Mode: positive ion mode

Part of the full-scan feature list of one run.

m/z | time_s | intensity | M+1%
102.056 | 85 | 1.3e1 | -
117.938 | 85 | 1.3e1 | -
118.089 | 85 | 1.1e1 | -
104.054 | 86 | 4.5e1 | -
419.962 | 86 | 2.7e1 | -
123.052 | 86 | 8.3e0 | -
433.966 | 86 | 1.1e1 | -
202.947 | 86 | 8.1e0 | -
113.021 | 87 | 2.5e1 | -
269.980 | 87 | 1.3e1 | -
465.976 | 87 | 1.1e1 | -
143.032 | 87 | 2.6e1 | -
175.025 | 87 | 1.7e1 | -
147.076 | 88 | 1.1e1 | -
143.035 | 89 | 4.5e1 | -
141.014 | 89 | 4.1e1 | -
263.953 | 89 | 3.0e1 | -
452.987 | 89 | 2.7e1 | -
113.966 | 89 | 2.1e1 | -
158.962 | 90 | 2.6e1 | -
461.961 | 90 | 1.8e1 | -
117.936 | 90 | 1.1e1 | -
118.087 | 90 | 7.1e0 | -
114.970 | 90 | 7.1e0 | -
256.930 | 90 | 6.1e0 | -
125.025 | 90 | 4.0e1 | -
244.987 | 91 | 2.0e1 | -
450.979 | 91 | 4.6e1 | 41
222.063 | 91 | 4.3e1 | -
141.019 | 91 | 3.9e1 | -
201.957 | 91 | 2.9e1 | -
123.007 | 91 | 1.3e1 | -
227.016 | 92 | 4.4e1 | -
143.033 | 92 | 3.2e1 | -
431.951 | 92 | 2.0e1 | -
291.963 | 93 | 2.6e1 | -
247.131 | 93 | 1.8e1 | -
780.888 | 93 | 1.1e1 | -
116.068 | 93 | 8.1e0 | -
442.964 | 93 | 3.0e1 | -
287.971 | 93 | 2.8e1 | -
248.034 | 93 | 2.3e1 | -
492.895 | 93 | 1.5e1 | -
157.015 | 94 | 5.3e1 | -
175.021 | 94 | 2.3e1 | -
289.980 | 94 | 1.6e1 | -
189.127 | 94 | 1.5e1 | -
410.024 | 94 | 1.1e1 | -
111.007 | 94 | 5.2e1 | -
230.990 | 95 | 4.4e1 | -
215.017 | 95 | 4.1e1 | -
275.985 | 95 | 7.1e0 | -
588.055 | 95 | 1.0e1 | -
246.953 | 96 | 1.0e1 | -
155.973 | 96 | 8.8e0 | -
158.011 | 97 | 7.9e0 | -
141.961 | 98 | 4.7e1 | -
143.956 | 98 | 2.3e1 | -
229.153 | 98 | 2.5e1 | -
569.155 | 99 | 7.1e0 | -
153.039 | 100 | 9.1e0 | -
213.963 | 100 | 9.1e0 | -
112.961 | 101 | 9.1e0 | -
127.039 | 102 | 8.1e0 | -
170.088 | 102 | 1.1e1 | -
156.971 | 102 | 8.1e0 | -
391.011 | 103 | 1.0e1 | -
101.022 | 103 | 6.4e0 | -
338.087 | 104 | 3.1e1 | -
211.965 | 104 | 1.6e1 | -
186.954 | 105 | 1.5e1 | -
674.197 | 105 | 1.1e1 | -
145.931 | 106 | 1.2e1 | -
360.150 | 106 | 1.2e1 | -
190.075 | 106 | 1.0e1 | -
124.049 | 107 | 4.7e1 | -
292.131 | 107 | 3.2e1 | -
121.065 | 108 | 4.3e1 | -
152.061 | 108 | 1.9e1 | -
241.157 | 108 | 1.7e1 | -
143.960 | 108 | 1.6e1 | -
289.983 | 108 | 6.1e0 | -
696.077 | 108 | 4.8e1 | -
182.084 | 108 | 4.3e1 | -
515.109 | 108 | 1.4e1 | -
308.093 | 109 | 1.8e1 | -
106.046 | 109 | 7.1e0 | -
538.126 | 109 | 4.5e1 | -
130.968 | 109 | 3.6e1 | -
114.973 | 110 | 1.1e1 | -
128.953 | 111 | 4.2e1 | -
112.960 | 111 | 1.3e1 | -
129.021 | 112 | 9.1e0 | -
290.981 | 113 | 2.8e1 | -
308.580 | 113 | 1.5e1 | -
112.964 | 113 | 1.0e1 | -
102.019 | 113 | 7.1e0 | -
119.050 | 113 | 5.1e1 | -
615.148 | 113 | 2.4e1 | -
361.004 | 113 | 1.9e1 | -
298.567 | 113 | 1.8e1 | -
189.957 | 114 | 5.3e1 | -
269.164 | 114 | 5.3e1 | -
213.979 | 114 | 2.7e1 | -
199.938 | 114 | 1.2e1 | -
229.152 | 115 | 4.4e1 | -
113.966 | 115 | 4.2e1 | -
169.015 | 116 | 3.6e1 | -
170.048 | 116 | 2.8e1 | -
205.036 | 116 | 2.5e1 | -
133.107 | 118 | 4.8e1 | -
449.226 | 118 | 1.0e1 | -
159.964 | 118 | 7.1e0 | -
129.030 | 118 | 6.4e0 | -
182.090 | 119 | 1.2e1 | -
113.963 | 120 | 4.1e1 | -
219.132 | 120 | 2.8e1 | -
186.956 | 120 | 1.5e1 | -
143.960 | 120 | 1.5e1 | -
169.011 | 120 | 1.4e1 | -
128.955 | 121 | 3.7e1 | -
114.968 | 121 | 1.2e1 | -
113.967 | 121 | 4.2e1 | -
116.071 | 121 | 2.4e1 | -
158.001 | 121 | 1.7e1 | -
311.122 | 121 | 1.3e1 | -
139.017 | 121 | 1.1e1 | -
649.214 | 121 | 9.1e0 | -
258.144 | 122 | 2.2e1 | -
100.510 | 124 | 6.1e0 | -
143.964 | 125 | 1.7e1 | -
111.020 | 125 | 1.1e1 | -
322.087 | 126 | 1.0e1 | -
102.015 | 127 | 9.7e0 | -
114.971 | 127 | 1.6e1 | -
184.060 | 128 | 2.3e1 | -
142.963 | 128 | 6.5e0 | -
233.988 | 129 | 7.5e0 | -
123.046 | 130 | 1.2e1 | -
478.106 | 131 | 1.8e1 | -
375.185 | 131 | 1.2e1 | -
145.052 | 131 | 8.9e0 | -
132.102 | 131 | 3.1e1 | -
100.507 | 131 | 9.1e0 | -
129.038 | 131 | 6.6e0 | -
221.095 | 132 | 1.6e1 | -
112.955 | 132 | 1.1e1 | -
574.116 | 132 | 9.1e0 | -
114.973 | 133 | 1.8e1 | -
186.956 | 134 | 3.2e1 | -
150.051 | 134 | 1.7e1 | -
111.980 | 134 | 1.2e1 | -
130.011 | 134 | 1.1e1 | -
290.171 | 135 | 8.1e0 | -
351.107 | 136 | 1.8e1 | -
117.934 | 136 | 1.3e1 | -
159.965 | 136 | 1.0e1 | -
102.013 | 137 | 1.1e1 | -
145.931 | 138 | 1.9e1 | -
241.890 | 138 | 8.1e0 | -
310.161 | 138 | 1.1e1 | -
253.118 | 138 | 1.0e1 | -
140.046 | 139 | 1.9e1 | -
159.958 | 139 | 9.1e0 | -
115.965 | 140 | 1.5e1 | -
110.017 | 140 | 1.0e1 | -
383.163 | 140 | 8.4e0 | -
143.038 | 140 | 8.1e0 | -
143.966 | 140 | 1.4e1 | -
275.878 | 141 | 7.1e0 | -
111.022 | 141 | 2.7e1 | -
114.972 | 141 | 1.4e1 | -
130.006 | 141 | 1.1e1 | -
186.957 | 142 | 2.9e1 | -
158.001 | 143 | 2.5e1 | -
143.959 | 143 | 1.3e1 | -
218.159 | 144 | 1.0e1 | -
215.140 | 144 | 2.1e1 | -
258.896 | 145 | 8.1e0 | -
116.072 | 145 | 7.1e0 | -
130.005 | 145 | 9.7e0 | -
162.018 | 145 | 7.1e0 | -
126.961 | 145 | 7.1e0 | -
305.125 | 146 | 3.2e1 | -
321.094 | 146 | 2.7e1 | -
112.964 | 146 | 1.2e1 | -
115.964 | 147 | 1.7e1 | -
114.973 | 147 | 1.3e1 | -
112.016 | 147 | 1.3e1 | -
169.047 | 148 | 3.8e1 | -
100.510 | 148 | 1.0e1 | -
139.980 | 148 | 1.0e1 | -
110.017 | 148 | 8.9e0 | -
186.961 | 149 | 3.2e1 | -
247.958 | 151 | 4.4e1 | -
171.030 | 151 | 1.3e1 | -
318.169 | 152 | 1.4e1 | -
150.065 | 152 | 7.1e0 | -
132.062 | 153 | 6.1e0 | -
107.049 | 153 | 2.1e1 | -
